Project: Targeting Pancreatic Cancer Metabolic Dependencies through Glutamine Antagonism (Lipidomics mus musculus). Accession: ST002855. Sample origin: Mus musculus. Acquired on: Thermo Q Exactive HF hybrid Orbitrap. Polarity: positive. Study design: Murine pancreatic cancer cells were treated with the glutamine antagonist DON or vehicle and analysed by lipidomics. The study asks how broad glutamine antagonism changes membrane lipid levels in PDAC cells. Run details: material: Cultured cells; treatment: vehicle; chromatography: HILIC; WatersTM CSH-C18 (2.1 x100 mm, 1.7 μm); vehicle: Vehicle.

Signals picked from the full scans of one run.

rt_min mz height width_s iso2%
1.27 441.2976 1.6e5 7 -
1.27 695.0088 1.6e5 5 -
1.27 668.0846 1.5e5 5 -
1.27 351.2505 1.4e5 9 -
1.27 365.1572 1.4e5 7 -
1.27 736.0720 1.2e5 5 -
1.27 381.0119 9.8e4 6 -
1.27 791.0275 8.8e4 5 -
1.27 560.9924 8.8e4 5 -
1.27 488.9347 8.5e4 6 -
1.27 558.0502 8.3e4 5 -
1.27 574.0448 8.1e4 5 -
1.27 409.1834 8.0e4 7 -
1.27 736.9729 7.9e4 5 -
1.27 453.2095 7.8e4 6 -
1.27 492.0419 7.6e4 5 -
1.27 546.9761 7.4e4 5 -
1.27 520.0523 7.1e4 6 -
1.27 365.2662 7.0e4 9 -
1.27 457.2778 6.9e4 7 -
1.27 408.0594 6.9e4 6 -
1.27 497.2362 6.7e4 6 -
1.27 602.0554 5.9e4 5 -
1.27 506.0366 5.4e4 6 -
1.27 421.3287 5.4e4 7 -
1.27 628.9802 5.1e4 5 -
1.27 1100.9536 4.8e4 6 -
1.27 478.0264 4.7e4 5 -
1.27 560.9478 4.7e4 7 -
1.27 464.9734 4.7e4 6 -
1.27 710.9833 4.6e4 6 -
1.27 355.0464 4.5e4 9 -
1.27 540.9487 3.8e4 6 -
1.27 355.3319 3.7e4 60 -
1.27 453.1671 3.6e4 11 -
1.29 375.2142 2.3e5 7 -
1.29 352.9597 2.2e5 6 -
1.29 734.9445 2.2e5 6 -
1.29 382.9493 2.2e5 6 -
1.29 450.9368 2.1e5 6 -
1.29 628.9586 2.0e5 6 -
1.29 696.9467 1.8e5 6 -
1.29 980.9535 1.8e5 5 -
1.29 425.2147 1.7e5 9 -
1.29 778.9501 1.5e5 5 -
1.29 898.9501 1.5e5 6 -
1.29 868.9607 1.4e5 6 -
1.29 1046.9827 1.4e5 6 -
1.29 1060.9991 1.4e5 5 -
1.29 425.2875 1.4e5 10 -
1.29 764.9341 1.4e5 6 -
1.29 950.9638 1.3e5 6 -
1.29 652.9414 1.2e5 6 -
1.29 786.9577 1.2e5 6 -
1.29 682.9309 1.1e5 6 -
1.29 1032.9674 1.0e5 6 -
1.29 441.1886 9.4e4 9 -
1.29 802.9317 9.2e4 6 -
1.29 411.1626 8.9e4 7 26
1.29 884.9349 8.8e4 6 -
1.29 570.9377 8.7e4 6 -
1.29 600.9278 8.6e4 6 -
1.29 966.9383 7.8e4 5 -
1.29 704.9550 7.8e4 6 -
1.29 441.2616 7.1e4 7 -
1.29 928.9394 7.0e4 5 -
1.29 642.9964 6.2e4 6 -
1.29 1114.9701 6.1e4 6 -
1.29 560.0293 5.5e4 6 -
1.29 622.9518 5.3e4 6 -
1.29 750.9178 5.0e4 5 -
1.29 764.9748 4.8e4 6 -
1.29 355.1491 4.7e4 9 -
1.29 473.2513 4.7e4 7 -
1.29 792.9866 4.0e4 6 -
1.29 436.9209 3.9e4 5 -
1.29 548.9169 3.7e4 7 -
1.29 427.1367 3.4e4 10 -
1.29 668.9156 3.2e4 6 -
1.29 492.9330 2.9e4 7 -
1.29 413.2664 2.5e4 9 -
1.29 508.9911 2.4e4 7 -
1.32 356.2279 5.5e4 6 -
1.35 365.1937 2.0e5 4 -
1.35 505.2110 2.1e4 7 -
1.35 355.1744 1.6e4 8 -
1.37 451.1312 2.7e4 8 -
1.39 501.0870 6.0e4 5 -
1.39 485.3591 5.2e4 8 -
1.39 368.2316 2.0e4 7 -
1.39 468.3901 2.0e4 8 -
1.39 430.2020 1.5e4 8 -
1.41 463.1308 2.6e4 5 -
1.41 424.3636 2.5e4 20 -
1.41 384.2959 2.2e4 8 -
1.41 485.1128 2.2e4 15 -
1.41 445.1209 1.9e4 5 -
1.41 470.2328 1.6e4 9 -
1.41 366.2124 1.6e4 37 -
1.41 362.3055 1.5e4 9 -
1.44 364.1909 5.9e4 13 -
1.44 442.3382 3.4e4 8 -
1.44 367.2693 2.8e4 8 -
1.44 354.2492 2.0e4 64 -
1.46 458.0450 3.4e4 5 70
1.46 432.1036 2.6e4 9 -
1.46 464.2129 1.6e4 41 -
1.46 392.0345 1.5e4 30 -
1.46 368.2646 1.5e4 11 -
1.48 519.1890 1.8e5 7 52
1.48 406.2017 1.8e5 9 3
1.48 477.1781 1.2e5 7 47
1.48 387.1805 9.8e4 10 -
1.48 398.2596 7.7e4 8 -
1.48 445.2342 7.2e4 9 -
1.48 512.2438 4.9e4 13 -
1.48 435.1675 2.0e4 7 -
1.48 381.3114 2.0e4 9 -
1.48 394.1476 1.7e4 9 -
1.48 403.2937 1.6e4 8 -
1.48 350.3331 1.6e4 8 -
1.50 425.1364 1.1e5 10 -
1.50 500.3798 2.4e4 9 -
1.50 503.2942 2.0e4 9 -
1.50 602.4119 1.3e4 8 -
1.52 409.1624 7.2e4 12 -
1.52 356.0759 2.5e4 42 -
1.52 558.4219 2.2e4 9 -
1.54 393.2863 1.7e5 9 -
1.54 350.9875 3.8e4 7 -
1.54 434.3129 2.7e4 10 28
1.54 558.3857 1.8e4 7 -
1.54 352.9846 1.5e4 7 -
1.54 505.2700 1.5e4 10 -
1.57 488.3223 4.7e4 9 -
1.57 399.2283 2.2e4 9 -
1.57 463.0812 2.2e4 7 -
1.57 428.1095 2.1e4 9 -
1.57 449.3491 1.8e4 7 -
1.57 359.1055 1.8e4 7 -
1.57 514.3593 1.6e4 8 -
1.57 390.3369 1.6e4 8 -
1.57 485.0632 1.4e4 7 -
1.57 401.0904 1.4e4 8 -
1.59 599.3910 3.7e4 10 -
1.59 370.0526 2.3e4 29 -
1.59 359.2120 1.7e4 5 -
1.59 444.2965 1.7e4 9 -
1.59 616.4642 1.5e4 10 -
1.61 384.7723 1.8e4 8 -
1.61 553.8951 1.4e4 13 -
1.65 537.8796 1.2e5 9 -
1.65 555.8903 5.3e4 8 -
1.65 597.9374 3.8e4 9 -
1.65 466.3220 3.7e4 8 -
1.65 578.9063 3.6e4 8 -
1.65 537.9159 2.1e4 16 -
1.65 362.1600 2.0e4 7 -
1.65 385.9877 1.9e4 7 -
1.65 385.2741 1.7e4 13 -
1.67 491.2604 1.5e5 37 -
1.67 464.3586 2.6e4 5 -
1.67 378.0581 2.0e4 22 -
1.67 387.1932 1.7e4 8 -
1.70 477.0968 6.5e4 9 7
1.70 691.3057 4.0e4 7 -
1.70 499.0788 3.5e4 10 -
1.70 398.1740 2.8e4 9 -
1.70 570.4581 2.5e4 10 -
1.70 361.2737 2.2e4 9 -
1.70 614.4846 2.0e4 10 -
1.70 477.1064 1.7e4 10 -
1.70 593.2704 1.7e4 9 -
1.70 521.1539 1.6e4 9 -
1.70 571.2882 1.5e4 9 -
1.70 496.2674 1.5e4 9 -
1.72 442.1252 5.6e4 10 -
1.72 439.1505 4.5e4 9 -
1.72 415.1061 3.8e4 9 31
1.72 373.1212 3.6e4 9 -
1.72 669.3240 2.1e4 7 -
1.72 621.3043 1.8e4 8 -
1.72 397.1400 1.7e4 9 -
1.72 571.3801 1.5e4 8 -
1.72 643.2863 1.4e4 8 -
1.72 540.2138 1.4e4 9 -
1.76 526.4319 2.7e4 12 -
1.76 400.2846 1.5e4 8 -
1.83 482.4055 3.7e4 10 -
1.85 384.2899 2.0e4 8 -
1.87 461.3585 1.5e5 5 -
1.87 425.2877 1.1e5 5 -
1.87 384.2436 7.6e4 8 -
1.87 403.3058 6.6e4 7 -
1.87 491.1125 5.9e4 10 10
1.87 456.1403 5.2e4 10 -
1.87 429.1219 3.9e4 9 -
1.87 513.0945 3.0e4 10 -
1.87 719.3370 2.8e4 7 -
1.87 412.1897 2.6e4 9 -
